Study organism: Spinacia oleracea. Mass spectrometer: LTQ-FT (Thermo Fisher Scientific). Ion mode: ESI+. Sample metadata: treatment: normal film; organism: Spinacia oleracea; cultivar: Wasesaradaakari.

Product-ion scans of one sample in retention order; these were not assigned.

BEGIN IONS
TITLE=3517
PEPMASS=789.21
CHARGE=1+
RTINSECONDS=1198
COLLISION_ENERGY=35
763.61 2
657.16 2
656.54 4
627.07 4
495.06 8
477.20 2
465.14 8
375.04 6
345.08 1
333.02 100
318.15 15
317.06 1
END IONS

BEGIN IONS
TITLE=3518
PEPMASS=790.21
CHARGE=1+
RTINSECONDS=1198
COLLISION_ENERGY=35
770.11 1
741.71 1
713.47 1
709.05 1
656.97 7
656.24 1
626.90 10
495.06 10
477.12 5
465.03 11
375.12 9
345.14 1
333.16 100
318.02 15
317.07 3
273.13 1
END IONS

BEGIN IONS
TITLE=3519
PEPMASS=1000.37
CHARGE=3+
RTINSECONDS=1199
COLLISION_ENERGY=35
1418.45 16
1330.90 13
1317.16 26
1316.32 29
985.41 15
983.00 50
979.65 41
975.42 100
973.65 14
970.48 19
969.62 46
963.86 34
962.93 14
960.36 41
957.28 16
954.81 18
951.58 14
945.93 25
940.21 18
920.97 20
914.92 22
901.45 13
END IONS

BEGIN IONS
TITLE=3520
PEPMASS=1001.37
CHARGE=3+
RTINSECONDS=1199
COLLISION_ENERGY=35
1419.57 34
1418.62 25
1317.59 31
1316.78 45
985.45 49
983.33 75
980.34 40
979.58 56
976.66 24
976.02 95
975.30 84
973.99 25
969.90 100
966.72 46
964.71 34
963.93 43
960.47 37
951.85 28
946.94 32
946.09 39
920.88 50
915.38 26
END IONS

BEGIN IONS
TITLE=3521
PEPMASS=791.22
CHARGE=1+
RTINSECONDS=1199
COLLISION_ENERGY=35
774.56 30
772.17 57
765.57 36
749.90 49
739.11 70
733.85 44
729.09 34
680.02 78
663.44 83
645.42 30
614.42 22
588.05 38
466.91 38
464.34 48
453.08 35
352.34 46
335.03 74
334.14 51
333.16 100
319.81 24
318.07 37
276.37 24
END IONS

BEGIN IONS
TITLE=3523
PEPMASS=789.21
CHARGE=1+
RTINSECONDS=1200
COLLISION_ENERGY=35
656.71 8
626.94 2
494.89 9
477.06 2
465.10 5
375.09 7
345.09 1
333.06 100
318.14 19
317.12 3
END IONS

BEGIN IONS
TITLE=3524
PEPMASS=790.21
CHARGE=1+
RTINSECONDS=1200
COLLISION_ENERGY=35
772.29 4
745.66 4
741.84 7
665.37 6
657.87 2
627.94 8
587.18 3
553.28 4
495.40 2
483.06 2
476.34 4
439.27 3
410.94 2
376.09 11
372.87 3
345.12 5
341.27 2
334.11 73
333.09 100
319.05 5
318.12 14
315.03 4
END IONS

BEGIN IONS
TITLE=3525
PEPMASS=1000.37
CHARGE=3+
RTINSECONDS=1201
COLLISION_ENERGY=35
1435.19 16
1409.90 16
1316.92 25
1316.27 31
1308.06 27
985.64 24
983.17 32
982.53 41
979.49 46
975.54 100
969.69 76
966.17 22
964.14 38
960.32 30
958.00 23
956.94 25
952.97 15
945.66 21
934.76 16
920.74 28
914.82 27
902.03 15
END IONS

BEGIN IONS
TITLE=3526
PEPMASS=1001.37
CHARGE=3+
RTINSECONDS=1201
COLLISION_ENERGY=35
1419.44 17
1418.60 15
1317.35 19
1316.60 23
1309.10 14
1307.71 16
985.29 23
983.49 18
982.47 20
980.33 33
979.58 59
976.71 13
975.84 100
969.98 52
964.25 16
963.40 26
951.53 23
946.01 19
940.46 22
921.47 23
920.78 29
913.52 14
END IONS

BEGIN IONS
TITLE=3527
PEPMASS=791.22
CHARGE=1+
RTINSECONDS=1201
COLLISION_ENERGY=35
778.47 16
773.27 84
771.59 19
769.40 17
765.82 28
755.55 19
741.97 13
720.14 21
718.76 22
703.79 66
537.53 23
511.01 21
496.58 26
465.03 27
451.13 18
335.08 51
334.22 85
333.14 100
320.11 27
319.19 21
318.04 63
317.35 14
END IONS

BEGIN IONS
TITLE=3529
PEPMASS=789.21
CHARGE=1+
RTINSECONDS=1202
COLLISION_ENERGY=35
656.89 6
626.90 3
495.10 7
477.11 3
465.15 5
375.18 4
333.05 100
318.12 15
317.11 3
END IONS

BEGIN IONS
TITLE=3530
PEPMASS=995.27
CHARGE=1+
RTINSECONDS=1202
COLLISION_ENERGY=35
970.52 7
962.18 5
896.92 13
870.56 5
850.42 3
843.32 6
840.13 4
832.89 17
832.19 10
717.46 3
662.72 5
653.19 4
501.05 74
495.03 29
477.32 10
399.15 10
375.10 10
339.09 32
333.16 100
321.09 7
317.99 32
317.12 18
END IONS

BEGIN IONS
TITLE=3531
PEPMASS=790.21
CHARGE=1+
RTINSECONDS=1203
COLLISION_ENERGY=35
771.94 33
757.19 17
753.54 9
744.17 10
715.20 9
656.05 27
644.38 9
628.11 7
615.45 11
593.53 9
538.18 14
484.35 12
478.14 8
477.12 7
473.27 11
466.15 37
411.28 9
370.24 17
334.10 93
333.30 100
322.17 17
317.98 12
END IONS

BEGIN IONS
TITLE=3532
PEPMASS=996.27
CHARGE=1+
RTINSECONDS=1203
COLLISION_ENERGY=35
978.19 96
968.67 46
967.38 18
943.79 100
930.86 47
925.77 19
920.03 36
883.45 9
881.44 23
864.50 15
825.41 56
816.44 15
783.17 17
752.06 14
699.27 9
659.19 8
501.91 14
470.13 39
340.43 11
339.23 42
334.07 12
333.12 11
END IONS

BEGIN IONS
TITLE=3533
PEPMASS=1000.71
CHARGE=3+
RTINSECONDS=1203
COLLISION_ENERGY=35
1443.67 17
1418.42 48
1410.22 16
1316.95 44
1316.34 37
1308.22 20
985.35 27
982.98 59
980.14 31
979.34 52
975.66 100
969.71 80
965.98 32
963.97 25
963.27 35
960.45 17
958.47 27
951.51 34
945.78 28
920.78 40
911.08 17
901.60 22
END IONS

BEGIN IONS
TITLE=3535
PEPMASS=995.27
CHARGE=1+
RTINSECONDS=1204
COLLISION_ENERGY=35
972.00 5
966.47 5
946.48 5
943.03 6
917.21 4
832.58 4
809.42 3
768.44 5
662.80 3
556.91 3
500.99 79
499.15 2
495.17 12
480.85 3
477.14 9
441.02 3
375.21 7
339.13 49
333.19 100
332.54 6
318.01 36
317.13 10
END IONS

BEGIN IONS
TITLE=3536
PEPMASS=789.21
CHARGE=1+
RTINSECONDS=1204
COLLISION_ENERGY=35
720.12 1
656.87 7
626.96 2
578.51 1
495.16 5
494.54 2
477.19 2
465.18 4
464.51 3
375.09 3
333.05 100
318.14 21
317.05 3
END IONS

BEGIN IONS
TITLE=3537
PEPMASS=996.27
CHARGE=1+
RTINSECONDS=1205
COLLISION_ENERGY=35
978.32 22
977.17 17
967.63 15
963.20 16
962.34 11
893.27 11
865.47 7
856.84 100
834.01 54
815.77 23
687.32 38
669.08 15
641.01 35
532.52 16
502.07 25
500.95 9
441.25 22
399.47 17
371.43 11
340.08 13
333.00 51
310.31 17
END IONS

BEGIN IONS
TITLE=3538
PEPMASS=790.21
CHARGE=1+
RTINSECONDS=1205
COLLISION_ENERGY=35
771.59 10
757.06 36
723.91 11
714.87 22
673.36 15
668.42 11
657.92 30
572.49 11
571.22 9
499.57 8
496.21 22
477.19 11
466.07 8
377.07 7
376.20 7
366.10 8
334.32 79
333.32 100
319.21 15
318.39 9
317.49 12
267.17 10
END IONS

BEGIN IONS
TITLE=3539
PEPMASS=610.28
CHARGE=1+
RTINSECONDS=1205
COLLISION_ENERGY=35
592.24 3
591.27 2
578.28 9
577.17 25
449.18 23
448.23 100
437.15 3
436.08 14
434.15 3
413.20 2
398.25 24
397.24 97
369.16 2
368.12 10
366.32 5
365.23 14
348.25 2
236.16 9
224.15 3
195.16 17
192.13 2
174.15 2
END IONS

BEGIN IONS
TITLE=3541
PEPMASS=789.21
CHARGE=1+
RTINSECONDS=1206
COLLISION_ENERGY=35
773.50 2
771.37 3
753.36 2
748.73 2
747.29 2
744.52 1
658.86 1
656.92 5
637.49 1
627.05 2
626.19 2
609.51 1
537.02 1
495.10 8
477.20 4
465.15 5
375.16 7
344.96 1
333.11 100
318.07 16
316.90 3
272.39 1
END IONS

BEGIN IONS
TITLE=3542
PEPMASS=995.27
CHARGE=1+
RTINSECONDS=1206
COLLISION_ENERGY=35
977.52 5
964.03 10
919.54 5
863.62 6
820.23 4
815.23 7
800.44 3
786.34 4
763.34 4
673.29 4
671.08 4
512.18 6
501.10 26
494.75 6
382.47 3
375.12 3
356.75 3
339.07 19
338.13 6
333.18 100
320.70 4
318.02 10
END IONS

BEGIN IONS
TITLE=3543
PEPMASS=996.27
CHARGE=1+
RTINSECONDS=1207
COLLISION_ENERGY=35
977.96 100
967.05 17
942.75 30
882.44 37
864.60 14
853.51 11
852.72 22
849.43 63
829.50 28
821.34 12
812.81 36
810.49 28
786.22 39
765.69 46
738.21 27
725.83 23
655.49 73
586.41 85
501.11 48
471.36 34
334.14 34
333.11 44
END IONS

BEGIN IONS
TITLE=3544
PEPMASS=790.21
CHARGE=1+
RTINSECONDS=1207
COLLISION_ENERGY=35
771.76 12
749.06 14
740.35 4
696.13 9
658.06 22
628.21 19
614.26 5
600.09 9
544.04 5
506.42 5
495.06 12
473.73 6
466.00 17
465.04 14
455.83 4
375.94 12
336.57 7
334.19 76
333.13 100
319.12 7
318.05 15
307.87 7
END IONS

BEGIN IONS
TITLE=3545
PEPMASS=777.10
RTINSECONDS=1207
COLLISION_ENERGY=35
759.71 73
752.04 69
749.27 37
748.33 62
741.95 41
741.01 29
739.38 34
730.01 33
721.24 64
718.78 38
713.50 30
606.96 100
601.06 66
END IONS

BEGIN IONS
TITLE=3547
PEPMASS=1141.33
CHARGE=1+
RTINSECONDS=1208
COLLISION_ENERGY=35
1123.59 25
1122.51 35
1113.68 1
1112.39 3
1083.63 48
1082.40 100
1055.68 2
1054.57 5
1012.50 3
1011.33 4
915.55 1
914.61 2
898.50 1
880.53 2
END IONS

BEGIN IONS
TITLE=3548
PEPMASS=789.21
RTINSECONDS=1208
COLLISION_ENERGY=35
773.42 2
771.42 3
770.41 1
766.67 4
760.65 4
753.13 2
749.99 2
749.23 3
710.34 2
700.91 2
666.49 2
657.17 2
656.50 3
627.18 4
601.88 2
495.00 6
477.13 4
464.87 8
374.99 6
345.10 2
333.09 100
318.13 25
END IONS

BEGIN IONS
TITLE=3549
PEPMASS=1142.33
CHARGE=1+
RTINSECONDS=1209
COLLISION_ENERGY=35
1124.51 14
1123.51 38
1114.23 2
1098.78 1
1084.46 39
1083.52 100
1082.77 21
1056.64 1
1055.44 4
1054.70 1
1013.63 2
1012.60 8
929.42 2
916.55 3
881.52 2
880.71 1
869.57 2
722.49 1
END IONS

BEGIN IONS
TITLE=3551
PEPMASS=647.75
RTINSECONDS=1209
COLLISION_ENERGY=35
612.01 68
607.89 37
606.90 100
396.38 35
END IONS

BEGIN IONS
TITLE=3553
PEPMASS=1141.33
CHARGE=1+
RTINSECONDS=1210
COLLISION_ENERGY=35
1123.50 24
1122.55 34
1112.48 4
1083.54 51
1082.46 100
1079.12 1
1055.50 2
1054.39 4
1039.47 1
1012.30 2
1011.19 6
915.38 2
914.28 1
880.43 2
END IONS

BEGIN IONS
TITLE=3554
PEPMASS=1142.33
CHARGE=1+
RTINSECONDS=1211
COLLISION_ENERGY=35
1124.60 13
1123.52 36
1114.62 1
1113.66 3
1084.56 31
1083.43 100
1057.00 1
1055.47 6
1051.12 1
1012.40 5
948.80 1
881.50 1
857.03 1
855.33 2
END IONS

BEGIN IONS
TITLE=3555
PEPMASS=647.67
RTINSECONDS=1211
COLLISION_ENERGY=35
631.20 66
612.34 62
606.96 100
594.84 57
593.45 47
396.53 62
END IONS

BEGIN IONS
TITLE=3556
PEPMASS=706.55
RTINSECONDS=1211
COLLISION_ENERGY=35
684.05 25
682.09 21
668.83 24
658.27 54
650.25 31
611.81 21
607.00 100
593.78 21
396.42 23
END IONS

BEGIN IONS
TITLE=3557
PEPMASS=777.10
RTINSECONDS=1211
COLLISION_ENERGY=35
760.00 45
751.74 52
748.18 72
743.74 38
730.60 27
713.76 29
686.50 34
682.21 54
607.59 28
606.89 100
END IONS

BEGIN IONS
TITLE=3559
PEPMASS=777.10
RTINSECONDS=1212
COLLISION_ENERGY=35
760.06 100
752.03 97
748.72 42
745.99 62
743.75 45
741.26 56
739.51 45
725.14 49
711.14 42
682.33 61
607.34 70
606.74 96
END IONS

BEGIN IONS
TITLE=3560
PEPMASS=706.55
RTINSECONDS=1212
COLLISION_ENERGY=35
690.80 26
683.82 24
682.48 55
658.12 29
654.39 36
650.47 23
646.37 25
607.01 100
594.96 21
END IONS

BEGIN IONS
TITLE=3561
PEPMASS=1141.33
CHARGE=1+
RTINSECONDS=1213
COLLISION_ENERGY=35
1123.66 17
1122.55 38
1119.39 1
1113.50 1
1112.49 3
1108.63 1
1095.68 1
1083.47 41
1082.44 100
1055.46 3
1054.49 5
1038.75 1
1012.44 2
1011.44 5
963.21 1
916.42 1
915.40 2
914.35 1
898.80 1
881.44 2
879.69 1
END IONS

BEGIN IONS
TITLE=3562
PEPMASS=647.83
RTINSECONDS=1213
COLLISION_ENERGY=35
631.99 100
611.84 60
606.74 73
593.46 45
555.47 48
END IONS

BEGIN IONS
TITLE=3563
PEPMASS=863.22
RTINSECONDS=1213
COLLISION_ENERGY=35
848.98 49
848.01 36
847.34 46
844.21 40
842.96 42
837.84 79
836.81 35
832.64 61
831.56 36
823.71 49
811.17 36
794.86 50
790.74 58
764.63 56
606.85 100
END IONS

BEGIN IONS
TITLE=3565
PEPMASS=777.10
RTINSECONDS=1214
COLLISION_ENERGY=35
762.11 28
760.16 97
758.14 43
756.33 34
752.02 27
748.47 33
737.30 35
730.21 30
607.01 100
END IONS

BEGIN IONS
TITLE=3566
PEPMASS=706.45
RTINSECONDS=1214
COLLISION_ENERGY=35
683.68 39
682.60 55
680.52 68
658.14 46
650.08 30
611.99 42
607.91 30
607.07 100
396.23 35
END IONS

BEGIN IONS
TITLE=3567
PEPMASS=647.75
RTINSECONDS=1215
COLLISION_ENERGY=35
632.33 45
631.37 76
630.17 58
628.79 81
606.75 100
595.62 69
593.73 51
557.23 47
512.29 46
END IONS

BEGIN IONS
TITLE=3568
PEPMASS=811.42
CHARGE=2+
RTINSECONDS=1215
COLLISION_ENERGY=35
1223.52 4
1222.50 11
1221.45 11
1166.48 5
1165.49 17
1164.47 20
1066.39 6
1065.35 8
994.37 5
794.01 6
793.17 7
789.00 3
788.09 20
737.45 18
736.57 100
727.62 6
723.64 5
722.64 19
680.49 50
679.81 41
666.95 5
666.07 25
END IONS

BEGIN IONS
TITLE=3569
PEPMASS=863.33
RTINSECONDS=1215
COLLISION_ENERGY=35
849.46 51
841.81 94
838.36 77
835.36 52
825.07 44
820.52 41
812.94 49
810.55 39
795.13 100
784.47 46
764.48 73
737.64 41
682.27 50
607.91 59
606.88 51
END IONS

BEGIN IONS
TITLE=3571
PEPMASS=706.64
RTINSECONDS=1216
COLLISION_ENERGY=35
688.78 24
686.80 28
684.18 27
682.24 35
659.36 23
658.32 59
650.14 26
631.16 34
624.76 30
612.01 29
606.88 100
511.97 27
END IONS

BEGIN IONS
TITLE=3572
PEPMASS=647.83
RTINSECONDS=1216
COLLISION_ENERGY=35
631.50 28
612.38 51
606.96 100
557.57 35
493.53 31
END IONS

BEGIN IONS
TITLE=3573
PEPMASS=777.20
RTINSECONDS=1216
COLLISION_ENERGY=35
760.86 22
759.84 26
757.88 20
755.89 23
749.48 28
748.60 22
743.96 20
737.58 26
736.48 19
721.08 34
718.69 31
686.52 19
682.37 27
612.11 20
606.99 100
END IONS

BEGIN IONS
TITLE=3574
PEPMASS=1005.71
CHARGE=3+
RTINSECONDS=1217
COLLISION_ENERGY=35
1410.23 30
1294.08 37
1211.29 44
990.76 46
988.84 86
987.90 42
985.02 100
982.70 85
981.39 65
980.58 71
979.51 52
975.17 73
969.60 75
968.73 48
966.21 39
963.18 48
960.55 48
951.76 38
945.71 53
931.68 33
926.12 48
914.91 29
END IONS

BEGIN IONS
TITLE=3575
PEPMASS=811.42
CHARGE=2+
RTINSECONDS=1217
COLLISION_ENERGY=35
1222.42 9
1221.46 8
1166.43 4
1165.45 15
1164.46 20
1066.40 4
1065.42 9
994.37 6
793.87 4
793.16 6
788.93 3
788.05 17
737.43 16
736.61 100
727.82 6
723.58 5
722.66 18
681.33 4
680.43 50
679.78 31
666.90 5
666.04 22
END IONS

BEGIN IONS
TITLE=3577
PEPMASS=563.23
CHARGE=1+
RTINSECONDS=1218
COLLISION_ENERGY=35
534.29 100
532.29 25
526.34 10
518.30 25
503.05 13
460.90 9
449.89 24
438.45 45
401.47 22
400.81 16
382.32 19
359.31 10
344.55 21
232.19 15
196.16 15
END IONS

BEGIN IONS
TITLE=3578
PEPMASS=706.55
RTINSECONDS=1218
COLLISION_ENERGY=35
690.89 44
686.57 41
683.79 100
682.36 70
680.51 52
678.01 39
668.73 41
658.61 47
650.36 40
611.96 48
607.49 54
606.70 81
593.56 53
END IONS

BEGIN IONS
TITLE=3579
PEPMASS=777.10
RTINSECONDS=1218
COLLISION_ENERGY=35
759.82 26
756.37 31
752.35 23
748.28 38
745.36 21
743.54 24
738.88 24
734.55 21
716.08 31
682.14 35
606.99 100
END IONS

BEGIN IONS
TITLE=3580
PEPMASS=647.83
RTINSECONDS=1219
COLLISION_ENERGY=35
632.01 62
630.98 51
630.14 36
612.01 79
606.91 100
511.98 38
END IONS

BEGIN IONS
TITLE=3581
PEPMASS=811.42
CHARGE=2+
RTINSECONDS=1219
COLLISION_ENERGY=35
1222.50 12
1221.49 12
1166.52 7
1165.55 21
1164.57 21
1066.24 7
1065.36 10
995.37 7
994.25 7
793.76 7
793.06 11
788.14 14
736.96 100
736.22 50
727.91 7
723.47 8
722.67 26
681.37 7
680.36 68
679.75 27
667.00 7
666.11 26
END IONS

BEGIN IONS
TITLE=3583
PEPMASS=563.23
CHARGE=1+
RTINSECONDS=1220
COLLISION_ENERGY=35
554.28 34
545.36 21
536.18 31
534.35 64
533.63 60
484.09 18
477.12 22
475.05 11
401.26 40
387.19 100
370.84 38
363.62 15
350.15 32
348.45 49
347.41 20
343.32 38
315.34 16
306.99 10
266.96 9
END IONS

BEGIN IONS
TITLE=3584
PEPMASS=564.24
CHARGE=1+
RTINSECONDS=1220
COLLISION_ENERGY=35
554.89 93
550.02 27
546.13 100
542.81 35
536.49 8
534.86 46
520.25 13
510.52 18
488.54 47
449.09 20
440.41 24
431.38 21
425.60 42
398.45 19
376.34 18
331.43 27
274.17 17
270.17 19
250.84 18
249.23 22
225.41 9
175.32 8
END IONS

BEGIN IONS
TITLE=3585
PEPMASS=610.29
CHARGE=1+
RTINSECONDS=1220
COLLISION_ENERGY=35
592.21 3
591.20 3
578.22 8
577.21 20
449.19 22
448.20 100
437.18 4
436.10 13
434.17 3
398.32 23
397.22 88
369.21 2
368.19 11
366.27 4
365.22 14
348.15 2
336.25 3
236.09 8
224.17 3
195.13 18
192.11 2
174.19 3
END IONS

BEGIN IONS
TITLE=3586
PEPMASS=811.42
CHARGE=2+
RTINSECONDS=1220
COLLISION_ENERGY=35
1223.50 4
1222.53 7
1221.46 10
1166.61 6
1165.51 18
1164.49 16
1066.43 8
1065.36 8
994.46 5
794.01 6
793.14 5
789.13 3
788.16 15
737.43 17
736.58 100
727.99 10
723.50 4
722.61 16
681.01 13
680.06 68
666.22 22
308.29 4
END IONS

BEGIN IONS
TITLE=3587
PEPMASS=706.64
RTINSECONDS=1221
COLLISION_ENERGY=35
686.73 29
683.57 35
681.45 27
680.23 43
671.70 38
658.16 95
655.66 31
625.06 26
611.93 50
608.03 29
606.88 100
594.82 30
593.55 28
END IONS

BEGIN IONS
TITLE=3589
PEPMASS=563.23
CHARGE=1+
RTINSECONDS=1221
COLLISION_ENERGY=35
554.43 16
545.06 30
535.29 30
533.88 100
525.61 23
498.20 30
488.75 42
486.50 23
477.09 24
472.78 19
466.84 54
460.84 20
448.50 32
445.24 23
432.25 71
411.08 38
399.09 27
387.28 17
367.25 20
350.10 44
288.20 21
267.18 16
END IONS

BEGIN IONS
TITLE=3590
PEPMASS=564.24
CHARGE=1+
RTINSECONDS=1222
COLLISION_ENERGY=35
554.58 34
546.57 56
534.41 57
533.36 59
532.29 30
501.99 19
501.14 38
491.54 28
489.60 68
488.90 69
482.54 100
481.24 16
476.11 21
461.25 28
433.55 29
401.83 42
379.02 21
376.25 28
351.50 31
350.69 39
345.52 41
341.21 57
END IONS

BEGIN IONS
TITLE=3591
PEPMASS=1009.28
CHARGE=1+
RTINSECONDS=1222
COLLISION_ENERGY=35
987.99 8
982.40 22
976.30 6
971.07 24
959.57 9
957.38 7
953.24 14
930.56 11
918.48 6
911.03 7
847.28 11
846.65 20
794.78 18
761.30 5
671.04 11
657.42 6
508.81 27
347.17 100
339.01 54
332.16 30
330.93 12
317.09 6
END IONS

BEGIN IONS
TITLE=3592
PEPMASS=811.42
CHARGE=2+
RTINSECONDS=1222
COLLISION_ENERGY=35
1222.39 8
1221.43 11
1166.50 4
1165.44 11
1164.46 21
1066.43 5
1065.38 10
995.53 3
994.46 4
793.96 5
793.16 8
789.05 4
788.04 15
737.41 14
736.59 100
727.67 6
723.04 13
722.36 10
680.83 11
680.01 70
666.91 3
666.05 20
END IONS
